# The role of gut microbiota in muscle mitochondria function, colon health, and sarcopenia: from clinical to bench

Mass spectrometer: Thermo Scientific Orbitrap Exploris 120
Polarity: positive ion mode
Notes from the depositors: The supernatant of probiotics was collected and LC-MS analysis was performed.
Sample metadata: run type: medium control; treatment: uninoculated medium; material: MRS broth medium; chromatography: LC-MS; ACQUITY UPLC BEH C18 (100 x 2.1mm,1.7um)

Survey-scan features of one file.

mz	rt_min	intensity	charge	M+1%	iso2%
460.4	0.27	1.0e6	-	-	-
1088.8	0.28	4.8e6	-	-	-
618.4	0.28	4.5e6	-	-	-
605.9	0.28	4.0e6	-	-	-
1106.8	0.28	2.3e6	1	44	-
1104.8	0.28	2.2e6	1	54	-
432.4	0.29	7.0e6	-	-	-
636.9	0.29	6.8e6	-	-	-
1132.8	0.29	6.6e6	1	73	-
1176.9	0.29	4.1e6	-	-	-
606.9	0.29	3.9e6	-	-	-
635.9	0.29	3.9e6	-	-	-
656.5	0.29	3.4e6	-	-	-
600.4	0.29	2.8e6	-	-	-
71.3	0.29	2.3e6	-	-	-
415.3	0.29	2.2e6	-	-	-
1006.8	0.29	2.0e6	-	-	-
1178.9	0.29	1.7e6	-	-	-
459.4	0.29	1.2e6	-	-	-
1149.8	0.29	1.0e6	-	-	-
729.0	0.31	8.4e6	-	-	-
607.5	0.31	8.2e6	-	-	-
1136.9	0.31	7.7e6	-	-	-
680.9	0.31	7.3e6	-	-	-
630.0	0.31	7.1e6	-	-	-
606.4	0.31	6.8e6	-	-	-
659.0	0.31	6.0e6	-	-	-
211.1	0.31	5.3e6	-	-	-
607.9	0.31	3.8e6	-	-	-
309.3	0.31	3.4e6	-	-	-
615.5	0.31	3.3e6	-	-	-
492.4	0.31	2.5e6	-	-	-
702.5	0.32	8.1e6	-	-	-
774.6	0.32	8.0e6	-	-	-
754.5	0.32	7.3e6	1	66	-
738.0	0.32	7.2e6	-	-	-
703.0	0.32	6.6e6	-	-	-
626.5	0.32	5.9e6	-	-	-
670.5	0.32	5.3e6	-	-	-
760.0	0.32	4.5e6	-	-	-
